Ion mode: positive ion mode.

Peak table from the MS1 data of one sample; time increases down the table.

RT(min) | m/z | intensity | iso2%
14.84 | 186.977 | 3.8e1 | -
14.84 | 468.271 | 2.4e1 | -
14.85 | 606.580 | 2.9e1 | -
14.85 | 291.612 | 2.3e1 | -
14.85 | 544.199 | 2.2e1 | -
14.85 | 662.649 | 2.0e1 | -
14.86 | 550.529 | 3.0e1 | -
14.87 | 518.469 | 2.5e1 | -
14.87 | 526.527 | 2.3e1 | -
14.87 | 243.885 | 6.0e1 | -
14.87 | 186.980 | 3.5e1 | -
14.87 | 633.419 | 2.6e1 | -
14.87 | 632.609 | 2.3e1 | -
14.87 | 492.444 | 2.0e1 | -
14.88 | 599.400 | 3.9e1 | -
14.88 | 522.505 | 2.7e1 | -
14.88 | 609.190 | 2.6e1 | -
14.88 | 239.239 | 2.5e1 | -
14.88 | 142.992 | 2.3e1 | -
14.88 | 483.267 | 2.1e1 | -
14.89 | 618.589 | 2.7e1 | -
14.89 | 602.560 | 2.3e1 | -
14.89 | 619.593 | 2.2e1 | -
14.90 | 508.478 | 3.9e1 | -
14.90 | 580.584 | 2.9e1 | -
14.90 | 684.144 | 2.2e1 | -
14.91 | 1025.484 | 3.2e1 | -
14.91 | 466.263 | 2.2e1 | -
14.91 | 546.499 | 2.2e1 | -
14.92 | 617.413 | 3.7e1 | -
14.92 | 245.877 | 3.6e1 | -
14.92 | 548.520 | 2.9e1 | -
14.92 | 239.233 | 2.7e1 | -
14.93 | 641.121 | 4.4e1 | -
14.93 | 616.411 | 3.6e1 | -
14.93 | 520.481 | 2.7e1 | -
14.93 | 622.623 | 2.6e1 | -
14.93 | 991.543 | 7.3e1 | -
14.93 | 141.981 | 7.2e1 | -
14.93 | 509.275 | 3.5e1 | -
14.93 | 291.608 | 3.1e1 | -
14.93 | 636.631 | 2.2e1 | -
14.93 | 1013.520 | 2.1e1 | -
14.93 | 286.907 | 2.0e1 | -
14.94 | 538.205 | 2.5e1 | -
14.94 | 532.479 | 2.4e1 | -
14.94 | 610.619 | 2.1e1 | -
14.95 | 449.262 | 8.3e1 | -
14.95 | 969.550 | 5.0e1 | -
14.95 | 687.135 | 3.1e1 | -
14.95 | 450.279 | 2.8e1 | -
14.95 | 482.467 | 2.6e1 | -
14.95 | 574.526 | 2.5e1 | -
14.96 | 534.493 | 3.1e1 | -
14.96 | 588.539 | 2.4e1 | -
14.96 | 513.237 | 2.2e1 | -
14.97 | 453.779 | 2.6e1 | -
14.97 | 486.292 | 2.5e1 | -
14.97 | 540.548 | 2.4e1 | -
14.97 | 715.206 | 2.2e1 | -
14.98 | 243.883 | 8.8e1 | -
14.98 | 970.565 | 3.5e1 | -
14.98 | 615.399 | 4.2e1 | -
14.98 | 843.419 | 2.7e1 | -
14.98 | 622.616 | 2.4e1 | -
14.98 | 689.404 | 2.0e1 | -
14.98 | 283.277 | 2.0e1 | -
14.99 | 263.233 | 9.7e1 | -
14.99 | 639.393 | 6.7e1 | -
14.99 | 245.228 | 3.6e1 | -
14.99 | 594.594 | 3.6e1 | -
14.99 | 1025.478 | 3.4e1 | -
14.99 | 270.078 | 3.1e1 | -
14.99 | 576.550 | 2.9e1 | -
14.99 | 733.443 | 2.9e1 | -
15.00 | 485.284 | 1.0e2 | -
15.00 | 529.247 | 7.2e1 | -
15.00 | 335.166 | 4.0e1 | -
15.00 | 245.881 | 3.8e1 | -
15.00 | 580.571 | 3.5e1 | -
15.00 | 566.563 | 3.4e1 | -
15.00 | 655.387 | 2.8e1 | -
15.00 | 494.458 | 2.6e1 | -
15.00 | 647.419 | 2.2e1 | -
15.00 | 453.786 | 2.1e1 | -
15.01 | 354.336 | 7.1e1 | -
15.01 | 551.420 | 4.0e1 | -
15.01 | 580.204 | 3.8e1 | -
15.01 | 596.603 | 2.8e1 | -
15.01 | 748.477 | 2.5e1 | -
15.02 | 336.323 | 6.1e1 | -
15.02 | 969.565 | 5.5e1 | -
15.02 | 499.326 | 3.6e1 | -
15.02 | 540.535 | 2.8e1 | -
15.02 | 506.472 | 2.5e1 | -
15.02 | 1027.481 | 2.3e1 | -
15.03 | 548.510 | 3.9e1 | -
15.03 | 101.506 | 3.9e1 | -
15.03 | 552.533 | 2.8e1 | -
15.03 | 648.635 | 2.3e1 | -
15.04 | 304.972 | 3.8e1 | -
15.04 | 223.986 | 3.2e1 | -
15.04 | 520.487 | 2.9e1 | -
15.04 | 486.283 | 2.7e1 | -
15.04 | 302.974 | 8.9e1 | -
15.04 | 991.545 | 7.0e1 | -
15.04 | 582.226 | 3.6e1 | -
15.04 | 1025.489 | 3.4e1 | -
15.04 | 1013.518 | 3.1e1 | -
15.04 | 674.635 | 2.1e1 | -
15.05 | 282.273 | 7.4e1 | -
15.05 | 603.406 | 3.3e1 | -
15.05 | 767.446 | 3.0e1 | -
15.05 | 530.257 | 2.6e1 | -
15.05 | 658.616 | 2.1e1 | -
15.06 | 449.257 | 7.3e1 | -
15.06 | 282.279 | 6.4e1 | -
15.06 | 223.990 | 3.8e1 | -
15.06 | 138.976 | 2.8e1 | -
15.06 | 684.138 | 2.6e1 | -
15.06 | 602.570 | 2.4e1 | -
15.06 | 644.610 | 2.4e1 | -
15.07 | 713.475 | 7.3e1 | -
15.07 | 339.279 | 3.7e1 | -
15.07 | 520.478 | 3.2e1 | -
15.07 | 618.600 | 3.2e1 | -
15.07 | 604.579 | 3.0e1 | -
15.07 | 624.630 | 2.2e1 | -
15.08 | 533.414 | 9.7e1 | -
15.08 | 713.488 | 7.2e1 | -
15.08 | 551.427 | 5.2e1 | -
15.08 | 385.196 | 4.2e1 | -
15.08 | 627.344 | 2.9e1 | -
15.08 | 682.152 | 2.7e1 | -
15.08 | 588.540 | 2.6e1 | -
15.08 | 767.435 | 2.5e1 | -
15.08 | 450.272 | 2.2e1 | -
15.08 | 156.990 | 2.1e1 | -
15.09 | 165.990 | 5.3e1 | -
15.09 | 447.247 | 4.6e1 | -
15.09 | 510.496 | 3.6e1 | -
15.09 | 560.509 | 3.1e1 | -
15.09 | 682.141 | 2.9e1 | -
15.09 | 512.515 | 2.8e1 | -
15.09 | 265.253 | 4.2e1 | -
15.09 | 304.969 | 3.1e1 | -
15.09 | 532.485 | 2.6e1 | -
15.09 | 709.116 | 2.5e1 | -
15.09 | 270.275 | 2.1e1 | -
15.10 | 733.445 | 5.8e1 | -
15.10 | 110.017 | 2.5e1 | -
15.10 | 504.452 | 2.3e1 | -
15.10 | 715.181 | 2.2e1 | -
15.11 | 975.556 | 8.8e1 | 23
15.11 | 189.999 | 3.9e1 | -
15.11 | 156.993 | 2.3e1 | -
15.12 | 112.515 | 9.5e1 | -
15.12 | 331.283 | 3.6e1 | -
15.12 | 580.581 | 3.5e1 | -
15.12 | 554.418 | 2.8e1 | -
15.13 | 115.965 | 6.2e1 | -
15.13 | 239.234 | 3.5e1 | -
15.13 | 353.265 | 2.9e1 | -
15.13 | 494.470 | 2.7e1 | -
15.13 | 256.910 | 2.1e1 | -
15.14 | 117.960 | 3.2e1 | -
15.14 | 1013.528 | 2.5e1 | -
15.15 | 140.994 | 8.5e1 | -
15.15 | 182.963 | 5.6e1 | -
15.15 | 550.523 | 4.4e1 | -
15.15 | 566.554 | 3.9e1 | -
15.15 | 114.014 | 3.2e1 | -
15.15 | 498.495 | 2.2e1 | -
15.15 | 607.591 | 2.2e1 | -
15.15 | 687.135 | 2.1e1 | -
15.15 | 516.343 | 2.1e1 | -
15.16 | 678.470 | 4.0e1 | -
15.16 | 636.636 | 3.8e1 | -
15.16 | 509.269 | 3.0e1 | -
15.16 | 646.623 | 2.8e1 | -
15.16 | 540.547 | 2.7e1 | -
15.16 | 664.660 | 2.6e1 | -
15.16 | 656.609 | 2.0e1 | -
15.17 | 617.413 | 6.5e1 | -
15.17 | 510.498 | 4.3e1 | -
15.17 | 142.989 | 4.0e1 | -
15.17 | 223.984 | 3.6e1 | -
15.17 | 602.557 | 2.7e1 | -
15.17 | 638.641 | 2.6e1 | -
15.17 | 609.168 | 2.3e1 | -
15.17 | 553.556 | 2.3e1 | -
15.17 | 532.491 | 2.2e1 | -
15.18 | 975.566 | 7.3e1 | -
15.18 | 508.484 | 4.7e1 | -
15.18 | 650.658 | 3.1e1 | -
15.18 | 582.582 | 2.9e1 | -
15.18 | 600.555 | 2.5e1 | -
15.19 | 871.493 | 7.8e1 | -
15.19 | 599.411 | 5.4e1 | -
15.19 | 534.495 | 4.0e1 | -
